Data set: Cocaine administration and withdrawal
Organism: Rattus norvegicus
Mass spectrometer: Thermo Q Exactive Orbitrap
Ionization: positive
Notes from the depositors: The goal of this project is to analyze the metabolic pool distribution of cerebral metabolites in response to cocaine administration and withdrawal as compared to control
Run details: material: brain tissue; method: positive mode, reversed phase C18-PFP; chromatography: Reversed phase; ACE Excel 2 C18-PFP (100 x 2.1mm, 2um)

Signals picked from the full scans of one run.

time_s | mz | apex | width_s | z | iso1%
90 | 699.8 | 5.5e4 | 2 | - | -
91 | 89.3 | 1.1e5 | 2 | - | -
91 | 417.2 | 2.9e4 | 1 | - | -
91 | 297.1 | 2.7e4 | 4 | - | -
91 | 261.0 | 2.5e4 | 3 | - | -
92 | 191.9 | 8.9e4 | 2 | - | -
92 | 245.1 | 3.1e4 | 3 | - | -
92 | 726.6 | 2.6e4 | 2 | - | -
92 | 375.1 | 1.0e5 | 2 | - | -
92 | 299.9 | 3.7e4 | 3 | - | -
92 | 172.8 | 2.9e4 | 2 | - | -
92 | 255.5 | 1.1e5 | 2 | 1 | 20
92 | 380.0 | 8.5e4 | 2 | - | -
92 | 510.1 | 7.2e4 | 2 | 1 | 32
92 | 257.2 | 5.3e4 | 2 | - | -
92 | 404.5 | 3.0e4 | 2 | 1 | 38
93 | 249.0 | 2.8e4 | 2 | - | -
93 | 276.9 | 2.5e4 | 3 | - | -
93 | 146.2 | 5.7e4 | 2 | - | -
93 | 379.3 | 2.4e4 | 4 | - | -
94 | 281.2 | 3.4e4 | 2 | 1 | 27
94 | 290.0 | 2.7e4 | 2 | - | -
94 | 312.3 | 2.5e4 | 9 | - | -
94 | 316.8 | 7.5e4 | 1 | - | -
94 | 140.2 | 6.5e4 | 2 | - | -
94 | 467.6 | 7.3e4 | 3 | 1 | 36
94 | 318.1 | 4.1e4 | 2 | - | -
94 | 284.0 | 3.5e4 | 2 | - | -
94 | 334.9 | 3.0e4 | 1 | - | -
94 | 252.3 | 2.6e4 | 3 | - | -
95 | 237.1 | 6.2e4 | 2 | 1 | 21
95 | 271.1 | 6.1e4 | 2 | 1 | 21
95 | 239.1 | 5.0e4 | 2 | - | -
95 | 555.9 | 3.9e4 | 2 | - | -
96 | 212.1 | 1.1e5 | 2 | - | -
96 | 243.3 | 6.4e4 | 2 | - | -
96 | 194.1 | 6.4e4 | 4 | - | -
96 | 417.3 | 4.5e4 | 2 | - | -
96 | 189.1 | 4.0e4 | 2 | - | -
96 | 211.5 | 3.6e4 | 2 | - | -
96 | 485.4 | 3.5e4 | 2 | 1 | 30
96 | 190.2 | 3.3e4 | 4 | - | -
96 | 244.0 | 2.4e4 | 3 | - | -
96 | 488.9 | 6.3e4 | 2 | 1 | 39
96 | 269.2 | 3.0e4 | 2 | - | -
97 | 226.2 | 5.0e4 | 2 | - | -
97 | 488.3 | 3.3e4 | 2 | - | -
97 | 586.6 | 2.6e4 | 3 | 1 | 50
97 | 162.1 | 3.7e4 | 17 | - | -
97 | 466.8 | 3.6e4 | 4 | - | -
98 | 393.1 | 4.8e4 | 2 | 1 | 38
98 | 472.3 | 4.1e4 | 4 | 1 | 34
98 | 221.1 | 3.4e4 | 2 | - | -
98 | 327.2 | 3.2e4 | 2 | 1 | 26
98 | 389.1 | 3.9e4 | 2 | 1 | 32
98 | 259.1 | 3.2e4 | 2 | - | -
98 | 253.1 | 1.0e5 | 2 | 1 | 16
98 | 228.0 | 6.1e4 | 2 | - | -
98 | 427.2 | 3.4e4 | 2 | - | -
98 | 339.2 | 3.2e4 | 2 | - | -
99 | 210.1 | 1.0e5 | 2 | - | -
99 | 234.1 | 8.7e4 | 2 | - | -
99 | 456.1 | 6.8e4 | 5 | 1 | 26
99 | 227.1 | 3.0e4 | 3 | - | -
99 | 256.2 | 2.5e4 | 3 | - | -
99 | 168.2 | 1.1e5 | 2 | - | -
99 | 257.1 | 7.5e4 | 3 | 1 | 26
99 | 264.1 | 6.4e4 | 3 | - | -
99 | 240.1 | 2.6e4 | 3 | - | -
100 | 95.6 | 9.7e4 | 4 | - | -
100 | 214.9 | 4.4e4 | 2 | - | -
100 | 239.2 | 2.9e4 | 4 | - | -
100 | 302.2 | 4.6e4 | 2 | 1 | 33
100 | 182.1 | 4.1e4 | 18 | - | -
100 | 298.1 | 2.6e4 | 3 | - | -
101 | 110.2 | 3.4e4 | 19 | - | -
101 | 481.8 | 8.6e4 | 1 | 1 | 24
101 | 412.0 | 7.2e4 | 2 | - | -
101 | 361.8 | 5.0e4 | 3 | - | -
101 | 315.1 | 3.9e4 | 3 | - | -
101 | 392.9 | 3.8e4 | 2 | - | -
101 | 179.2 | 1.2e5 | 2 | - | -
101 | 218.1 | 4.2e4 | 3 | - | -
101 | 293.1 | 3.5e4 | 2 | - | -
102 | 226.2 | 3.2e4 | 2 | - | -
102 | 404.2 | 3.2e4 | 2 | - | -
102 | 383.2 | 3.1e4 | 3 | - | -
102 | 423.2 | 2.8e4 | 3 | - | -
102 | 339.1 | 2.4e4 | 2 | - | -
103 | 100.2 | 6.9e4 | 2 | - | -
103 | 217.1 | 5.9e4 | 15 | - | -
103 | 213.0 | 3.3e4 | 17 | - | -
103 | 148.1 | 3.0e4 | 19 | - | -
103 | 283.1 | 2.9e4 | 2 | - | -
103 | 413.2 | 8.5e4 | 2 | 1 | 26
103 | 366.2 | 6.9e4 | 2 | - | -
104 | 411.2 | 4.6e4 | 5 | - | -
104 | 133.2 | 1.1e5 | 2 | - | -
104 | 150.2 | 6.0e4 | 3 | - | -
104 | 485.4 | 5.6e4 | 2 | 1 | 31
104 | 574.3 | 4.6e4 | 2 | - | -
104 | 279.2 | 4.5e4 | 3 | - | -
104 | 416.2 | 3.2e4 | 3 | - | -
104 | 416.8 | 7.4e4 | 2 | - | -
104 | 269.1 | 4.0e4 | 2 | - | -
104 | 505.6 | 2.6e4 | 2 | 1 | 46
105 | 95.4 | 7.8e4 | 5 | - | -
105 | 348.2 | 3.9e4 | 6 | - | -
105 | 364.1 | 2.5e4 | 4 | - | -
105 | 223.2 | 4.5e4 | 3 | - | -
106 | 301.0 | 9.4e4 | 2 | - | -
106 | 283.0 | 6.5e4 | 2 | 1 | 22
106 | 216.1 | 5.7e4 | 2 | - | -
106 | 346.1 | 4.5e4 | 8 | - | -
106 | 247.2 | 3.0e4 | 3 | - | -
107 | 250.2 | 6.8e4 | 2 | - | -
107 | 184.1 | 5.9e4 | 2 | - | -
107 | 228.2 | 5.5e4 | 2 | - | -
107 | 202.0 | 4.5e4 | 7 | - | -
107 | 357.9 | 4.2e4 | 3 | - | -
107 | 226.2 | 4.0e4 | 2 | - | -
107 | 229.1 | 2.5e4 | 3 | - | -
108 | 201.1 | 8.0e4 | 2 | - | -
108 | 195.1 | 6.8e4 | 19 | - | -
108 | 220.1 | 6.3e4 | 3 | - | -
108 | 80.3 | 4.3e4 | 18 | - | -
108 | 205.1 | 4.0e4 | 21 | - | -
108 | 243.0 | 3.3e4 | 2 | - | -
108 | 455.1 | 3.1e4 | 2 | 1 | 43
108 | 357.5 | 3.0e4 | 3 | - | -
108 | 152.2 | 3.6e4 | 21 | - | -
108 | 290.1 | 3.5e4 | 2 | - | -
108 | 177.1 | 3.0e4 | 5 | - | -
108 | 424.0 | 2.9e4 | 2 | - | -
108 | 105.2 | 3.3e4 | 5 | - | -
108 | 222.2 | 3.1e4 | 15 | - | -
109 | 333.1 | 4.5e4 | 2 | - | -
109 | 334.2 | 2.9e4 | 2 | - | -
109 | 354.1 | 2.6e4 | 2 | - | -
110 | 384.9 | 8.7e4 | 3 | 1 | 21
110 | 257.1 | 8.4e4 | 2 | - | -
110 | 185.2 | 8.2e4 | 6 | - | -
110 | 187.0 | 4.3e4 | 19 | - | -
110 | 204.1 | 3.9e4 | 7 | - | -
110 | 264.1 | 3.6e4 | 2 | - | -
110 | 161.2 | 3.5e4 | 10 | - | -
110 | 522.1 | 3.1e4 | 3 | - | -
110 | 214.1 | 2.5e4 | 2 | - | -
111 | 231.1 | 3.7e4 | 2 | - | -
111 | 586.7 | 6.1e4 | 2 | 1 | 27
111 | 532.5 | 4.8e4 | 2 | - | -
111 | 218.1 | 4.6e4 | 2 | - | -
111 | 324.2 | 3.5e4 | 2 | - | -
111 | 342.0 | 5.2e4 | 2 | 1 | 33
111 | 403.9 | 3.2e4 | 3 | - | -
111 | 83.0 | 2.7e4 | 5 | - | -
111 | 287.0 | 2.6e4 | 3 | - | -
111 | 288.0 | 2.4e4 | 2 | - | -
112 | 144.3 | 7.0e4 | 2 | - | -
112 | 128.3 | 6.1e4 | 2 | - | -
112 | 318.0 | 2.7e4 | 2 | - | -
112 | 171.1 | 4.8e4 | 17 | - | -
112 | 259.1 | 4.1e4 | 2 | - | -
112 | 345.0 | 3.8e4 | 3 | - | -
113 | 243.2 | 6.8e4 | 3 | - | -
113 | 264.1 | 5.1e4 | 2 | - | -
113 | 244.0 | 3.1e4 | 2 | - | -
113 | 120.2 | 1.1e5 | 2 | - | -
113 | 441.5 | 9.8e4 | 3 | - | -
113 | 226.0 | 4.7e4 | 2 | - | -
113 | 225.2 | 1.0e5 | 3 | - | -
113 | 265.1 | 3.7e4 | 2 | - | -
113 | 333.9 | 3.2e4 | 3 | - | -
113 | 412.0 | 2.9e4 | 2 | - | -
113 | 416.0 | 2.5e4 | 3 | - | -
114 | 311.2 | 5.3e4 | 2 | 1 | 33
114 | 525.8 | 4.3e4 | 1 | - | -
114 | 246.2 | 4.2e4 | 2 | - | -
114 | 363.7 | 3.9e4 | 3 | - | -
114 | 473.6 | 3.0e4 | 2 | 1 | 50
114 | 682.0 | 9.0e4 | 2 | 1 | 25
114 | 303.2 | 3.5e4 | 2 | - | -
114 | 362.2 | 3.1e4 | 3 | - | -
114 | 250.3 | 2.8e4 | 11 | - | -
114 | 369.9 | 2.4e4 | 3 | - | -
115 | 628.5 | 7.2e4 | 1 | 1 | 47
115 | 269.1 | 5.2e4 | 2 | - | -
115 | 404.2 | 4.8e4 | 4 | - | -
115 | 262.1 | 2.5e4 | 2 | - | -
116 | 436.2 | 4.8e4 | 2 | 1 | 19
116 | 221.1 | 4.1e4 | 4 | - | -
116 | 398.2 | 3.2e4 | 3 | - | -
116 | 160.1 | 2.7e4 | 19 | - | -
116 | 478.8 | 2.6e4 | 3 | 1 | 26
116 | 690.3 | 2.5e4 | 2 | 1 | 52
116 | 418.1 | 9.0e4 | 2 | 1 | 31
117 | 257.2 | 9.4e4 | 2 | - | -
117 | 856.2 | 6.5e4 | 2 | 1 | 38
117 | 384.9 | 5.8e4 | 2 | - | -
117 | 551.0 | 1.2e5 | 3 | 1 | 34
